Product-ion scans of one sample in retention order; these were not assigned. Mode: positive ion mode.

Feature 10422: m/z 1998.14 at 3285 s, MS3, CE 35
mzs = { 1970.2542, 1955.3611, 1893.6531, 1992.2336, 1939.5259, 1982.4045, 1952.1204, 1971.3733, 1927.3035, 1916.5312, 1956.7222, 1852.6616, 1994.0603, 1933.5132, 1973.4426, 1989.7878, 1890.5417, 1978.2546, 1983.3210, 1872.0491, 1981.2292, 1968.3823, 1980.3997, 1972.4104, 1826.0308, 1985.9902, 1962.7278, 1995.4832, 1821.5601, 1960.5061, 1937.4724, 1920.6819, 1935.9053, 1928.7898, 1903.4060, 1943.5186 };
intensities = { 1000, 964, 833, 650, 614, 393, 387, 227, 212, 177, 170, 156, 148, 140, 128, 119, 102, 102, 100, 95, 93, 91, 81, 79, 78, 72, 70, 67, 64, 63, 53, 49, 46, 45, 44, 42 };

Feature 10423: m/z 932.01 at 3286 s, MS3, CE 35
mzs = { 877.2160, 791.3552, 894.2552, 888.0585, 702.9838, 801.5358, 700.2095, 882.5501, 274.3917, 834.4909, 693.7554, 922.5535, 475.3179, 824.5840, 864.6918, 916.3532, 632.0098, 548.2017, 883.7472, 672.6152, 567.4531, 893.1404 };
intensities = { 1000, 850, 643, 568, 560, 424, 372, 359, 341, 281, 222, 219, 212, 209, 198, 170, 158, 152, 133, 70, 70, 35 };

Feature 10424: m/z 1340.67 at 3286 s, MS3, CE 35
mzs = { 1285.1787, 1036.6710, 1224.5493, 1130.2783, 1165.7498, 944.3809, 563.6025, 783.4316, 1230.9911, 736.3595, 427.3105, 559.6147, 946.1848, 1017.4894, 893.7994, 1326.1458, 1232.1228, 1186.1537, 1163.8911, 1134.7039, 1096.3918, 1280.7883, 1259.9313, 431.3289 };
intensities = { 1000, 955, 896, 837, 796, 783, 682, 648, 642, 530, 413, 413, 406, 406, 396, 383, 303, 287, 279, 260, 210, 174, 152, 119 };

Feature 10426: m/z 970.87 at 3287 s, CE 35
mzs = { 931.6487, 941.1331, 859.7017, 880.1430, 672.4522, 632.9968, 576.4680, 926.8167, 898.7366, 882.6779, 864.6743, 916.4589, 658.5530, 742.5536, 951.3943, 517.6561, 932.3497, 673.4236, 731.1491, 688.4709, 876.9367, 809.3087, 489.1445, 803.1852, 712.2914, 419.2743, 786.3265, 506.5957, 656.5545, 908.4957, 654.6703, 441.1116, 765.5823, 454.2138 };
intensities = { 1000, 823, 441, 322, 205, 175, 171, 150, 129, 119, 117, 117, 113, 106, 91, 84, 79, 77, 68, 63, 63, 61, 59, 56, 52, 52, 48, 44, 43, 42, 33, 24, 21, 21 };

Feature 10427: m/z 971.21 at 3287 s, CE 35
mzs = { 931.6817, 941.2612, 859.6727, 731.4136, 795.5435, 916.5635, 880.1046, 939.5352, 898.6431, 547.9576, 742.5607, 633.1189, 908.8685, 672.5096, 843.7657, 893.9798, 823.4952, 882.5862, 743.3465, 888.6408, 656.3290, 517.9298, 949.5916, 441.3129, 725.7539, 730.4409, 917.6761, 576.8505, 926.1566, 844.4042, 933.6622, 871.1325, 852.0240, 932.8456, 801.0710, 803.6468 };
intensities = { 1000, 416, 187, 158, 147, 135, 106, 100, 97, 91, 90, 86, 77, 66, 65, 63, 61, 59, 58, 48, 45, 45, 39, 39, 38, 38, 37, 35, 35, 34, 33, 32, 32, 31, 29, 27 };

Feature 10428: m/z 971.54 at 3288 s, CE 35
mzs = { 931.9234, 941.4384, 859.9610, 894.1751, 795.5423, 731.1290, 880.2189, 909.0988, 898.4905, 796.4033, 576.5116, 882.8102, 742.3484, 889.3822, 706.1761, 685.5813, 942.4035, 656.2570, 577.3981, 917.4929, 548.5302, 547.9239, 856.5057, 672.7322, 730.4617, 441.2959, 899.2353, 885.1861, 909.7764, 926.4371, 743.1653, 933.2868, 803.4632, 922.3010, 950.7901, 625.4973 };
intensities = { 1000, 584, 317, 156, 137, 122, 106, 98, 97, 93, 73, 73, 61, 61, 59, 54, 53, 53, 51, 51, 50, 48, 46, 45, 40, 39, 38, 38, 37, 35, 35, 35, 33, 33, 30, 30 };

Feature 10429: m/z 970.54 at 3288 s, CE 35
mzs = { 931.5875, 940.9951, 831.5845, 908.5707, 731.1133, 939.0527, 916.4620, 925.6590, 547.9035, 898.7237, 803.3192, 720.0078, 887.7566, 951.3445, 920.2873, 654.0761, 754.5126, 756.1709, 857.9120, 906.6953, 871.0200, 893.4796, 314.9598, 892.4189, 547.1871, 656.5930 };
intensities = { 1000, 666, 542, 228, 222, 211, 201, 160, 143, 142, 138, 128, 111, 106, 90, 77, 71, 70, 68, 60, 58, 56, 45, 37, 34, 26 };

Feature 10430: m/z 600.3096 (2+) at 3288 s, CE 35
mzs = { 735.5338, 1034.5176, 709.3711, 465.2706, 491.3073, 935.5021, 806.4252, 517.9013, 437.2570, 394.1460, 295.2410, 638.4931, 528.8304, 543.0854, 562.4812, 799.5661, 326.1852, 710.4228, 681.2932, 568.8400 };
intensities = { 1000, 722, 647, 582, 373, 319, 199, 170, 140, 127, 76, 71, 45, 38, 33, 29, 27, 25, 22, 20 };

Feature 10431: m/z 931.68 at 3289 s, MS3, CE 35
mzs = { 786.9307, 570.8285, 711.6710, 900.5004 };
intensities = { 1000, 434, 263, 158 };

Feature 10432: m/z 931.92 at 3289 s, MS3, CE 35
mzs = { 856.6026, 883.6720, 889.3660, 895.0190, 865.6915, 512.3802, 741.4507, 923.2903, 663.3080, 862.7756, 845.5659, 677.7191 };
intensities = { 1000, 503, 430, 305, 234, 215, 204, 180, 147, 106, 102, 90 };

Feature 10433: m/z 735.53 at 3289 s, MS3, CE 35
mzs = { 570.2296, 491.4595, 326.3948, 552.4324, 453.3926, 524.1962, 542.2483, 265.2855 };
intensities = { 1000, 578, 269, 145, 135, 90, 71, 27 };

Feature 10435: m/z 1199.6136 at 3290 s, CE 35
mzs = { 735.4351, 1034.5531, 806.3556, 709.4233, 491.2867, 935.6522, 570.4537, 1181.5374, 638.4671, 681.4555, 1016.6349, 1006.4771, 790.5883, 717.5238, 905.4359, 1168.6809, 496.1859, 542.5098, 569.8392, 636.2599, 471.4303, 963.5768, 641.4105, 917.6387, 425.3969, 664.3735, 935.0260 };
intensities = { 1000, 787, 377, 214, 211, 188, 179, 88, 87, 57, 51, 44, 44, 40, 38, 35, 31, 28, 26, 25, 25, 25, 24, 23, 22, 22, 21 };

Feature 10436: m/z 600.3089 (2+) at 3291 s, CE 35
mzs = { 735.4651, 709.3600, 1034.5015, 465.2928, 491.3065, 517.8306, 935.4558, 806.5325, 437.1437, 394.0372, 562.5579, 295.2233, 638.3715, 318.2646, 420.2211, 365.9562, 509.6216, 265.2551, 518.7031, 710.4656, 503.8409 };
intensities = { 1000, 688, 581, 497, 365, 219, 208, 133, 82, 73, 68, 48, 36, 35, 33, 27, 25, 23, 22, 21, 20 };

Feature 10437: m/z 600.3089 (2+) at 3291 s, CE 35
mzs = { 735.3926, 709.3572, 465.1439, 1034.5745, 491.3331, 935.4611, 517.7290, 736.4572, 806.3621, 1035.6891, 394.1723, 518.4344, 466.1723, 710.4282, 437.4034, 936.5469, 503.8198, 807.4396, 295.3271, 562.2836, 265.1398, 638.5053, 492.4131, 582.6190, 905.5413, 485.8956 };
intensities = { 1000, 599, 563, 467, 372, 232, 230, 213, 207, 170, 145, 134, 132, 125, 88, 86, 72, 68, 61, 59, 49, 47, 45, 22, 21, 21 };

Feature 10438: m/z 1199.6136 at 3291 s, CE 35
mzs = { 735.3810, 1034.4485, 709.3940, 1035.4902, 806.3918, 736.4969, 491.2759, 807.5321, 935.4528, 570.2391, 905.5660, 710.3854, 641.2908, 936.5066, 471.3186, 917.2977, 1181.3837, 681.2980, 638.4220, 906.3385, 740.4768, 718.9347, 1182.7744, 639.3689, 465.1904, 473.3687, 691.4515, 717.3835, 496.2056, 562.3689, 790.4229, 492.3901, 425.3230 };
intensities = { 1000, 693, 327, 322, 320, 257, 190, 144, 125, 124, 88, 74, 69, 62, 42, 40, 38, 35, 34, 33, 32, 29, 27, 27, 25, 25, 24, 24, 24, 24, 22, 22, 21 };

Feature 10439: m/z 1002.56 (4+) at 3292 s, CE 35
mzs = { 1997.1366, 1962.1801, 1999.8406, 1991.1057, 1959.5343, 1952.1293, 1953.8358, 1965.2185, 1978.7152, 1996.0892, 1983.1512, 1918.3693, 1937.8851, 1980.6096, 1893.2546, 1949.4200, 1976.5677, 1960.9700, 1981.9041, 1895.0309, 1944.1218, 1923.5261, 1998.8513, 1920.1223, 1987.0739, 1998.1902, 1851.3114, 1984.5427, 1027.3499, 1925.9664, 1948.7714, 1905.3717, 1969.2434, 1941.3888, 910.7891, 1895.8132 };
intensities = { 1000, 813, 652, 649, 465, 401, 386, 309, 259, 259, 196, 171, 162, 155, 143, 140, 118, 112, 105, 88, 87, 85, 68, 63, 56, 55, 51, 50, 44, 43, 42, 41, 39, 35, 33, 33 };

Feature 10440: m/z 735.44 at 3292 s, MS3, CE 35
mzs = { 570.4538, 491.3595, 326.3965, 227.1293, 689.7390, 717.4271, 471.3501, 473.4292, 342.1901, 542.2864, 425.3084 };
intensities = { 1000, 465, 364, 147, 91, 66, 40, 38, 34, 30, 23 };

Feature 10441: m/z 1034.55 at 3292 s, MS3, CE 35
mzs = { 1006.4055, 864.3995, 790.5554, 1016.2162, 935.5708, 1016.8253, 471.2316, 552.4380, 620.3214, 717.3205, 453.3297, 963.5032, 570.2764, 531.3537, 740.2795, 604.4498, 473.5052, 920.0131, 754.6373, 772.1138, 641.5434, 497.9007, 972.6385, 711.8077, 917.5823, 465.6828, 575.2461, 526.1742, 673.4432, 946.5934, 989.8231, 836.5983, 745.4000, 425.2297, 808.7874, 709.6252 };
intensities = { 1000, 645, 488, 465, 430, 405, 360, 321, 293, 289, 251, 238, 238, 213, 213, 207, 207, 194, 189, 188, 174, 168, 161, 155, 147, 136, 129, 123, 120, 118, 113, 112, 107, 106, 106, 99 };

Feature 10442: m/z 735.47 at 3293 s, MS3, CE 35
mzs = { 570.4572, 491.3113, 471.4154, 326.0066, 542.4620, 425.3510, 227.2574, 717.4336, 524.5214, 453.2184, 492.0352, 318.6209, 445.2848, 431.8635 };
intensities = { 1000, 611, 214, 153, 112, 69, 65, 52, 49, 46, 30, 30, 26, 21 };

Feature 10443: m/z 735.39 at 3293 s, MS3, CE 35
mzs = { 491.2799, 570.3605, 542.4708, 326.2074, 471.2347, 717.9597, 552.4269, 226.9429, 689.6649, 425.1478, 453.4078, 472.9583 };
intensities = { 1000, 787, 176, 157, 104, 83, 68, 52, 38, 37, 32, 28 };

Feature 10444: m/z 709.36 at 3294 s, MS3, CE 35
mzs = { 681.4204, 638.3698, 664.2413, 465.1053, 691.6323, 511.3825, 567.2628, 610.4390, 562.4214, 640.5838, 392.1571, 539.2574, 496.3671, 636.1537, 517.3339, 262.2777, 612.0782, 583.8942, 577.5883, 347.3110, 569.3149, 534.5121, 370.2958, 551.0432, 546.3844 };
intensities = { 1000, 375, 198, 178, 168, 163, 163, 159, 146, 110, 86, 74, 64, 61, 56, 53, 36, 34, 32, 29, 28, 27, 24, 22, 20 };

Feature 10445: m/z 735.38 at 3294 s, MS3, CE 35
mzs = { 491.2242, 570.2650, 471.1917, 326.0750, 542.3488, 245.2408, 717.5234, 453.2430, 227.0149, 425.1585, 638.6309, 473.4524, 265.2536, 344.5459, 428.0660, 491.9239, 204.3083, 698.7048 };
intensities = { 1000, 613, 235, 194, 149, 78, 75, 72, 66, 61, 52, 40, 36, 36, 36, 34, 29, 22 };

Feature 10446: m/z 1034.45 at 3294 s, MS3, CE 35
mzs = { 1006.4946, 790.5432, 709.7526, 788.4382, 1016.6047, 719.5652, 963.6517, 989.3220, 808.1941, 772.4196, 402.3496, 864.6729, 542.3589, 935.3823, 717.3893, 471.0068, 552.2675, 712.2683, 780.6095, 965.7371, 570.3689, 761.4105, 917.6389, 646.2205, 647.8962, 575.5791, 674.5591, 998.7500, 591.8656, 852.6521, 689.1116, 643.5688, 636.9596, 489.4171, 458.2083, 485.4760 };
intensities = { 1000, 859, 668, 507, 469, 418, 415, 336, 262, 240, 198, 198, 190, 177, 175, 173, 157, 136, 132, 129, 123, 106, 92, 91, 81, 74, 72, 67, 67, 53, 53, 53, 53, 50, 46, 42 };

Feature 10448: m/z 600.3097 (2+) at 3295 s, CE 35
mzs = { 735.3867, 1034.5239, 465.1584, 709.4612, 491.2671, 935.3716, 806.4929, 517.8285, 394.1393, 437.2123, 295.1890, 562.4620, 638.3851, 736.5338, 565.2537, 588.6837, 349.0081, 577.3253 };
intensities = { 1000, 784, 612, 544, 409, 269, 228, 192, 149, 97, 63, 54, 34, 34, 24, 23, 22, 21 };

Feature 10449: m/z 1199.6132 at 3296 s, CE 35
mzs = { 735.5273, 1034.5450, 806.5211, 709.4106, 935.4135, 491.2369, 570.4286, 1181.2422, 734.9257, 641.5800, 790.4610, 1006.4812, 471.3934, 905.4706, 638.3953, 425.3767, 681.3920, 864.3246, 1181.8899, 562.4115, 917.6278, 717.3213, 788.4771, 963.4601, 934.8071, 392.1984, 691.2327, 610.3295, 1016.5496 };
intensities = { 1000, 742, 412, 321, 154, 148, 123, 81, 78, 54, 52, 43, 42, 41, 34, 32, 32, 29, 29, 28, 27, 26, 25, 25, 25, 24, 23, 22, 21 };

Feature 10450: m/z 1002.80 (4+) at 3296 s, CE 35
mzs = { 1972.3615, 1991.2585, 1996.1135, 1998.7657, 1993.0485, 1931.8875, 1933.1415, 1950.8629, 1895.1288, 1976.7999, 1973.3772, 1896.7283, 1887.4640, 1935.6989, 1984.6760, 1998.0100, 1969.8336, 1872.4501, 1912.0372, 1981.1619, 1948.3035, 1987.5485, 1930.4613, 1988.5890, 1982.0535, 1940.5520, 1978.0050, 1835.1793 };
intensities = { 1000, 350, 237, 226, 161, 160, 152, 124, 107, 106, 85, 83, 73, 72, 66, 50, 49, 42, 40, 38, 37, 33, 30, 27, 24, 23, 23, 20 };

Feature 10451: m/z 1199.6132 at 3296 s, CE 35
mzs = { 735.4081, 1034.5215, 806.4010, 1035.5883, 736.4252, 709.4026, 935.3738, 491.3414, 807.4798, 570.3811, 710.2750, 905.4392, 936.4274, 1181.6193, 471.4042, 492.4454, 638.4706, 717.4558, 542.4153, 356.4062, 790.3339, 1006.4958, 917.4860, 906.3737, 682.4737, 1016.4441, 571.4578, 641.4684, 864.4427, 1007.5099, 865.3904, 567.4470 };
intensities = { 1000, 775, 323, 279, 256, 227, 182, 166, 158, 157, 95, 78, 77, 59, 53, 49, 45, 38, 35, 33, 32, 31, 30, 30, 30, 27, 25, 25, 23, 23, 21, 21 };

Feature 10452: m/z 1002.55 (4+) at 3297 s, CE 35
mzs = { 1891.0887, 1867.9100, 1994.7151, 1977.4153, 1988.4496, 1881.5507, 1957.7572, 1997.4449, 1968.1669, 1912.5382, 1979.0541, 1908.9934, 1981.3436, 1834.2357, 1888.1808, 1986.3519, 1910.6788, 1964.0865, 1962.7291, 1953.3588, 1926.4294, 1939.9641, 1878.1833, 1998.2112, 1972.3119, 1999.4532, 1960.9032, 1174.1820, 1983.3673, 1849.4696, 1713.2709, 1937.8690, 1891.9934, 1984.4095, 1787.8959, 1970.5280 };
intensities = { 1000, 782, 626, 391, 301, 272, 249, 228, 193, 160, 153, 129, 124, 120, 120, 118, 117, 117, 115, 107, 107, 107, 105, 102, 100, 99, 87, 73, 70, 68, 65, 62, 61, 54, 54, 51 };

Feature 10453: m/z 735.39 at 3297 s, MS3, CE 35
mzs = { 570.3550, 491.2392, 326.1793, 717.3847, 227.0066, 265.5154, 471.1536, 428.2054, 638.2385, 473.2840, 618.5895, 443.5300 };
intensities = { 1000, 990, 218, 146, 139, 76, 74, 69, 50, 46, 41, 25 };

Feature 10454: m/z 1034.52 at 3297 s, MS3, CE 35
mzs = { 790.6392, 772.5141, 641.4421, 1006.5667, 864.6808, 570.3625, 709.3982, 1016.5786, 719.7107, 816.4446, 527.2221, 333.4808, 562.3724, 478.6233, 749.7209, 539.1351, 892.7098, 518.7831, 490.5995, 776.6294, 496.4710, 689.7550, 935.7139, 564.8298, 420.3939, 963.8344, 586.5477, 717.3363, 415.2957, 745.2729, 989.4985, 901.3771, 788.8636 };
intensities = { 1000, 640, 562, 494, 385, 366, 323, 296, 288, 266, 257, 254, 200, 195, 183, 169, 169, 168, 166, 147, 139, 127, 124, 122, 105, 94, 83, 81, 81, 71, 63, 62, 56 };

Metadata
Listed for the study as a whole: food metagenome, blank sample
MS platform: LTQ-FT (Thermo Fisher Scientific)
Sample: food: Lactic acid bacteria beverages; organism: food metagenome
Dataset: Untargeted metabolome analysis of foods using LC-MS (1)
